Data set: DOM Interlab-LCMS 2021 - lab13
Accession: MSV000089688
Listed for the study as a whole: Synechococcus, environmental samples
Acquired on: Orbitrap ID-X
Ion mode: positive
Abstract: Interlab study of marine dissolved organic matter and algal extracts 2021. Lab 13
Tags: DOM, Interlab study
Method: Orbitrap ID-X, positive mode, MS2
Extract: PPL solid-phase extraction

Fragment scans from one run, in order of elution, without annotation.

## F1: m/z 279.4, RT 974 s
DOMINANT [>70%]: m/z 220.3
MAJOR [30-70%]: m/z 219.3	173.5
MINOR [10-30%]: m/z 276.7	236.1	182.8	173.5	134.0	120.9	86.3	85.7	70.4	70.2	69.7	60.1	58.7
TRACE [<10%]: m/z 60.5

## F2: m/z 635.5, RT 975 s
DOMINANT [>70%]: m/z 227.2
MAJOR [30-70%]: m/z 159.1
MINOR [10-30%]: m/z 431.3	363.3	91.1
TRACE [<10%]: m/z 295.2	173.5

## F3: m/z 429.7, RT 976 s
DOMINANT [>70%]: m/z 429.7
MINOR [10-30%]: m/z 311.6
TRACE [<10%]: m/z 429.8	429.7	429.7	357.8	310.6	241.2	238.4	228.3	189.4	185.1	173.5	172.0	129.6	126.4	119.5	103.4

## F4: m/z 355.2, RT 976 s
DOMINANT [>70%]: m/z 355.6
MINOR [10-30%]: m/z 355.6	173.5	83.0
TRACE [<10%]: m/z 324.6	309.2	296.6	259.9	257.9	247.0	218.4	173.5	159.1	139.2	130.0	111.8	91.1	75.2

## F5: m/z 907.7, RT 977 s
DOMINANT [>70%]: m/z 227.2
MAJOR [30-70%]: m/z 173.5
MINOR [10-30%]: m/z 499.4	431.3	363.3	159.1
TRACE [<10%]: m/z 621.8	537.5	322.5	228.2	224.8	212.0	210.1	141.8	139.6	130.7	116.4	114.2

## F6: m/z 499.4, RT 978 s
DOMINANT [>70%]: m/z 227.2
MAJOR [30-70%]: m/z 159.1	91.1
TRACE [<10%]: m/z 363.3	228.2	173.5

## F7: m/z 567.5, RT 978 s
DOMINANT [>70%]: m/z 227.2
MAJOR [30-70%]: m/z 159.1	91.1
MINOR [10-30%]: m/z 363.3
TRACE [<10%]: m/z 431.3	311.6	295.2	283.6	228.2	173.5

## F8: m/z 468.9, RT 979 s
DOMINANT [>70%]: m/z 283.5
MAJOR [30-70%]: m/z 133.2	89.1
MINOR [10-30%]: m/z 284.5	177.3
TRACE [<10%]: m/z 451.8	239.4	195.3

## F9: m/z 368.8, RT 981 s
DOMINANT [>70%]: m/z 368.8
MINOR [10-30%]: m/z 324.6
TRACE [<10%]: m/z 173.5

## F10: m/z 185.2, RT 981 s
DOMINANT [>70%]: m/z 118.1
MAJOR [30-70%]: m/z 141.1	140.1	121.1	117.1
MINOR [10-30%]: m/z 185.3	173.5	146.8	145.1	144.1	122.1	103.1	100.1	99.1	62.0	59.0
TRACE [<10%]: m/z 146.9	63.0

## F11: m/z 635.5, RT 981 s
DOMINANT [>70%]: m/z 227.2
MAJOR [30-70%]: m/z 159.1
MINOR [10-30%]: m/z 431.3	363.3	91.1
TRACE [<10%]: m/z 295.2	228.2	173.5

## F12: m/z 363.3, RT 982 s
DOMINANT [>70%]: m/z 91.1
MAJOR [30-70%]: m/z 159.1
MINOR [10-30%]: m/z 227.2
TRACE [<10%]: m/z 195.3	173.5	89.1

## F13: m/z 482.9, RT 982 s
DOMINANT [>70%]: m/z 283.5
MAJOR [30-70%]: m/z 133.2	89.1
MINOR [10-30%]: m/z 284.5	177.3
TRACE [<10%]: m/z 482.9	465.8	357.5	239.4	195.3

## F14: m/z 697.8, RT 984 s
DOMINANT [>70%]: m/z 357.5
MAJOR [30-70%]: m/z 493.6	425.6	398.6	312.6	311.6	173.5
MINOR [10-30%]: m/z 494.6	426.6	358.5
TRACE [<10%]: m/z 562.7	438.4	433.5	399.6	335.6	173.5	170.4	135.1

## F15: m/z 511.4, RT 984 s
DOMINANT [>70%]: m/z 173.5	91.1
MAJOR [30-70%]: m/z 307.2	227.2	159.1	89.1
MINOR [10-30%]: m/z 306.7	266.2	239.1	197.1	182.6	177.3	135.9	133.2	130.1	103.8	75.4	71.3

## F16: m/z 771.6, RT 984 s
DOMINANT [>70%]: m/z 227.2
MAJOR [30-70%]: m/z 363.3
MINOR [10-30%]: m/z 431.3	173.5	159.1	91.1
TRACE [<10%]: m/z 499.4	295.2	228.2

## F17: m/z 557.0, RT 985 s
DOMINANT [>70%]: m/z 371.6	227.2	217.1
MAJOR [30-70%]: m/z 353.2	133.2	91.1	89.1
MINOR [10-30%]: m/z 557.0	372.6	327.5	177.3	173.5	159.1	81.0
TRACE [<10%]: m/z 540.0	421.3	295.2	221.4

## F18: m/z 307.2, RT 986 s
DOMINANT [>70%]: m/z 130.1
MAJOR [30-70%]: m/z 91.1	63.0
TRACE [<10%]: m/z 307.5	198.2	173.5	159.1	86.1

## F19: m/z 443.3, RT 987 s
DOMINANT [>70%]: m/z 91.1
MAJOR [30-70%]: m/z 159.1
MINOR [10-30%]: m/z 307.2	261.1	239.1	227.2	130.1
TRACE [<10%]: m/z 443.6	414.8	279.2	217.1	173.5	173.5	170.2	70.6

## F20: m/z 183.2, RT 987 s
DOMINANT [>70%]: m/z 142.1	119.1
MAJOR [30-70%]: m/z 101.1	60.0
MINOR [10-30%]: m/z 114.1
TRACE [<10%]: m/z 155.1	129.1

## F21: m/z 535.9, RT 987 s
DOMINANT [>70%]: m/z 535.9
MAJOR [30-70%]: m/z 173.5
MINOR [10-30%]: m/z 490.3	173.5
TRACE [<10%]: m/z 513.3	450.3	429.7	405.2	382.2	358.5	357.5	301.3	229.2	193.3	133.0	126.0	113.8	89.1

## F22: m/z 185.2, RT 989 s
DOMINANT [>70%]: m/z 141.1	140.1
MAJOR [30-70%]: m/z 144.1	118.1	117.1
MINOR [10-30%]: m/z 173.5	145.1	121.1	62.0
TRACE [<10%]: m/z 185.2	185.2	182.2	181.2	162.1	126.1	122.1	99.1	58.0

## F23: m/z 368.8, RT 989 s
DOMINANT [>70%]: m/z 368.8
MINOR [10-30%]: m/z 324.6
TRACE [<10%]: m/z 173.5

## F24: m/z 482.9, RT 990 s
DOMINANT [>70%]: m/z 283.5
MAJOR [30-70%]: m/z 133.2	89.1
MINOR [10-30%]: m/z 284.5	177.3
TRACE [<10%]: m/z 482.9	465.8	195.3

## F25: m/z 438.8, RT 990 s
DOMINANT [>70%]: m/z 357.5	239.4
MAJOR [30-70%]: m/z 133.2	89.1
TRACE [<10%]: m/z 421.8	398.6	240.4	195.3	177.3	151.2

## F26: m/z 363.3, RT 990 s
DOMINANT [>70%]: m/z 91.1
MAJOR [30-70%]: m/z 159.1
MINOR [10-30%]: m/z 227.2
TRACE [<10%]: m/z 195.3	89.1

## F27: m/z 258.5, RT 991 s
DOMINANT [>70%]: m/z 258.5
MAJOR [30-70%]: m/z 81.0	58.1
MINOR [10-30%]: m/z 173.5	91.1
TRACE [<10%]: m/z 249.4	240.5	186.5	174.7	149.2	122.9	114.2	101.6	97.3	91.6	62.1	59.2	57.1

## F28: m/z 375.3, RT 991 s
DOMINANT [>70%]: m/z 91.1
MINOR [10-30%]: m/z 261.1	239.1	159.1	130.1
TRACE [<10%]: m/z 307.2	227.2	217.1	211.1	173.5	173.5	157.5	146.9	146.9	146.8	121.1	95.5	63.0

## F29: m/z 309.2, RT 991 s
DOMINANT [>70%]: m/z 91.1
MAJOR [30-70%]: m/z 159.1
MINOR [10-30%]: m/z 59.1
TRACE [<10%]: m/z 309.4	227.2	173.5

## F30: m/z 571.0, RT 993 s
DOMINANT [>70%]: m/z 371.6	133.2	89.1
MINOR [10-30%]: m/z 571.0	372.6	177.3
TRACE [<10%]: m/z 327.5	299.2	221.4	173.5	173.5	159.1	134.2	130.2	91.1	90.2	87.1	85.2

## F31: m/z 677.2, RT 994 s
DOMINANT [>70%]: m/z 483.9
MAJOR [30-70%]: m/z 502.0	173.5
MINOR [10-30%]: m/z 503.0	501.0	484.9	482.9	285.6	267.6
TRACE [<10%]: m/z 578.2	465.9	396.2	284.6	284.0	266.5	184.3	149.2	112.5

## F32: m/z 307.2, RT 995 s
DOMINANT [>70%]: m/z 91.1
MAJOR [30-70%]: m/z 130.1
MINOR [10-30%]: m/z 173.5	63.0
TRACE [<10%]: m/z 239.1	198.2	159.1

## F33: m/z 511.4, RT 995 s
DOMINANT [>70%]: m/z 307.2	91.1
MAJOR [30-70%]: m/z 239.1	227.2	173.5	159.1
MINOR [10-30%]: m/z 261.1	217.1	133.2	89.1
TRACE [<10%]: m/z 375.3	283.5	280.4	149.5	147.1	130.1	87.1	84.1

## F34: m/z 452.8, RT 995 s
DOMINANT [>70%]: m/z 239.4
MAJOR [30-70%]: m/z 133.2	89.1
MINOR [10-30%]: m/z 371.5	240.4
TRACE [<10%]: m/z 317.5	177.3	163.3	155.2	151.2	145.3	130.1

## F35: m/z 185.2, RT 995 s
DOMINANT [>70%]: m/z 141.1	140.1
MAJOR [30-70%]: m/z 144.1	118.1	117.1
MINOR [10-30%]: m/z 185.2	173.5	121.1	62.0
TRACE [<10%]: m/z 185.2	182.2	181.2	162.1	145.1	126.1	100.1	99.1	58.0

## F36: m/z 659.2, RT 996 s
DOMINANT [>70%]: m/z 133.2	89.1
MAJOR [30-70%]: m/z 659.2	459.7	307.2	177.3	173.5
MINOR [10-30%]: m/z 642.1	460.7	227.2	173.6	91.1	87.1
TRACE [<10%]: m/z 272.3	239.1	221.4	173.5	134.2

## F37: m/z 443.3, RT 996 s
DOMINANT [>70%]: m/z 91.1
MAJOR [30-70%]: m/z 159.1
MINOR [10-30%]: m/z 307.2	261.1	239.1	227.2	173.5
TRACE [<10%]: m/z 217.1	130.1

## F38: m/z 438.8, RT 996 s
DOMINANT [>70%]: m/z 357.5
MAJOR [30-70%]: m/z 239.4
MINOR [10-30%]: m/z 133.2	89.1
TRACE [<10%]: m/z 240.4

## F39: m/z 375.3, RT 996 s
DOMINANT [>70%]: m/z 91.1
MINOR [10-30%]: m/z 261.1	239.1	159.1	130.1
TRACE [<10%]: m/z 307.2	271.1	227.2	173.5	146.8

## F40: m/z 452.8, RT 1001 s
DOMINANT [>70%]: m/z 239.4
MAJOR [30-70%]: m/z 133.2	89.1
MINOR [10-30%]: m/z 240.4	173.5
TRACE [<10%]: m/z 371.5	197.4	177.3	173.5	163.3	155.2	151.2	145.3	91.1

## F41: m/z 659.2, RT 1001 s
DOMINANT [>70%]: m/z 459.7	133.2	89.1
MAJOR [30-70%]: m/z 659.2	307.2	177.3	173.5	91.1
MINOR [10-30%]: m/z 227.2	173.5	159.1
TRACE [<10%]: m/z 460.7	261.1	239.1	138.9	101.2	100.8	87.1

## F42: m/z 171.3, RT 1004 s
DOMINANT [>70%]: m/z 171.3	72.1
MAJOR [30-70%]: m/z 89.2
MINOR [10-30%]: m/z 130.3	83.2	55.1
TRACE [<10%]: m/z 153.4	139.6	130.3	130.3	130.2	109.6	100.2	78.2	63.0	62.7	61.1	57.6

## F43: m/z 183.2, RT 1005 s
DOMINANT [>70%]: m/z 142.1
MAJOR [30-70%]: m/z 119.1
MINOR [10-30%]: m/z 155.1	114.1	60.0
TRACE [<10%]: m/z 183.2	173.5

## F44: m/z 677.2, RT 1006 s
DOMINANT [>70%]: m/z 483.9
MAJOR [30-70%]: m/z 502.0	173.5
MINOR [10-30%]: m/z 503.0	501.0	484.9	482.9	285.6	284.6	267.6	130.1
TRACE [<10%]: m/z 660.1	266.5	216.4	184.3	173.6	149.2	97.2

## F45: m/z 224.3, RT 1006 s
DOMINANT [>70%]: m/z 224.4	183.2	155.1	114.1
MAJOR [30-70%]: m/z 201.2	179.2	160.1	156.1	142.1	132.1	93.2
MINOR [10-30%]: m/z 178.1	165.2	133.1	121.2	79.1	73.0
TRACE [<10%]: m/z 58.1

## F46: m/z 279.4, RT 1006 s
DOMINANT [>70%]: m/z 220.3
MAJOR [30-70%]: m/z 219.3	202.3	91.1
MINOR [10-30%]: m/z 237.5	173.5	173.5	124.9	119.7	101.2	88.9	70.6	57.0

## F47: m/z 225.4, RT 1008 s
DOMINANT [>70%]: m/z 141.1
MAJOR [30-70%]: m/z 185.2	140.1	118.1
MINOR [10-30%]: m/z 162.1	117.1
TRACE [<10%]: m/z 225.4	225.4	182.2	144.1

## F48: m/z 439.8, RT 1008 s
DOMINANT [>70%]: m/z 357.5
MINOR [10-30%]: m/z 358.5	240.4	239.4	133.2	89.1
TRACE [<10%]: m/z 399.6	173.5	173.5	91.1

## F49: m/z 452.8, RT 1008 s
DOMINANT [>70%]: m/z 239.4
MAJOR [30-70%]: m/z 133.2	89.1
MINOR [10-30%]: m/z 371.5	173.5	173.5	91.1
TRACE [<10%]: m/z 435.8	412.6	412.3	240.4	177.3	163.3	157.6	155.2	151.2	145.3	130.2

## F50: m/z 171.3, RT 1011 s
DOMINANT [>70%]: m/z 171.3	72.1
MAJOR [30-70%]: m/z 89.2
MINOR [10-30%]: m/z 130.3	83.2	55.1
TRACE [<10%]: m/z 157.4	146.0	130.1	126.3	114.5	111.5	93.7	90.2	70.1	66.2	57.9	56.6

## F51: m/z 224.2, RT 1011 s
DOMINANT [>70%]: m/z 155.1	114.1
MAJOR [30-70%]: m/z 224.4	201.2	183.2	179.2	160.1	156.1	142.1	132.1	93.2
MINOR [10-30%]: m/z 178.1	165.2	121.2	79.1	73.0
TRACE [<10%]: m/z 138.1	58.1

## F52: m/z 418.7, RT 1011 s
DOMINANT [>70%]: m/z 201.3
MAJOR [30-70%]: m/z 401.6	147.2	129.2	111.2
MINOR [10-30%]: m/z 402.6	329.5	183.3	173.5	149.2	101.2	91.1	85.2	71.2
TRACE [<10%]: m/z 418.7	315.2	202.3

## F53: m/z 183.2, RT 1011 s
DOMINANT [>70%]: m/z 142.1
MAJOR [30-70%]: m/z 119.1
MINOR [10-30%]: m/z 155.1	114.1	60.0
TRACE [<10%]: m/z 183.2	132.1	95.2

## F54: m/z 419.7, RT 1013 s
DOMINANT [>70%]: m/z 149.2
MAJOR [30-70%]: m/z 71.2
MINOR [10-30%]: m/z 402.6	202.3	201.3	173.5	171.3	85.2
TRACE [<10%]: m/z 384.6	339.1	289.9	252.6	185.1	173.5	148.8	101.2	97.1	69.5

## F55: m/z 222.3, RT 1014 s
DOMINANT [>70%]: m/z 222.3
MAJOR [30-70%]: m/z 182.2	154.1	119.2	113.1	112.1	58.1
MINOR [10-30%]: m/z 181.2	178.3	163.2	159.1	153.1	141.1	140.1	135.2	130.1	118.2	91.1

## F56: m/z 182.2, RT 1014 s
DOMINANT [>70%]: m/z 140.1
MINOR [10-30%]: m/z 141.1	117.1
TRACE [<10%]: m/z 141.3	141.1	126.1	118.1	113.1	58.0

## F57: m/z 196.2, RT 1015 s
DOMINANT [>70%]: m/z 155.1	114.1
MAJOR [30-70%]: m/z 132.1
MINOR [10-30%]: m/z 91.0	73.0
TRACE [<10%]: m/z 173.5	156.1

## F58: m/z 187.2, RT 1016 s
DOMINANT [>70%]: m/z 143.1	142.1
MAJOR [30-70%]: m/z 146.1	145.1	120.1	119.1	88.1
MINOR [10-30%]: m/z 187.3	187.2	173.5	146.1	123.1	122.1	83.2	64.0	63.0
TRACE [<10%]: m/z 184.2	101.1

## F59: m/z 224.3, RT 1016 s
DOMINANT [>70%]: m/z 114.1
MAJOR [30-70%]: m/z 224.4	142.1
MINOR [10-30%]: m/z 201.2	183.2	165.2	160.1	156.1	155.1	138.1	132.1	93.2
TRACE [<10%]: m/z 179.2	178.1	121.2	115.1	98.1	57.0

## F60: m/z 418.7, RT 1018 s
DOMINANT [>70%]: m/z 401.6	201.3
MAJOR [30-70%]: m/z 149.2	129.2	111.2
MINOR [10-30%]: m/z 402.6	329.5	297.5	202.3	183.3	173.5	147.2	101.2	71.2
TRACE [<10%]: m/z 311.5	255.4	91.1	85.2

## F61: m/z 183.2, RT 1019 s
DOMINANT [>70%]: m/z 142.1
MAJOR [30-70%]: m/z 119.1
MINOR [10-30%]: m/z 155.1	114.1	60.0
TRACE [<10%]: m/z 183.2	132.1	95.2

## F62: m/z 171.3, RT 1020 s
DOMINANT [>70%]: m/z 171.3	72.1
MAJOR [30-70%]: m/z 89.2
MINOR [10-30%]: m/z 130.3	83.2	55.1
TRACE [<10%]: m/z 130.2	129.0	119.1	113.3	111.9	108.3	100.2	93.3	86.4	67.3	64.9	50.3
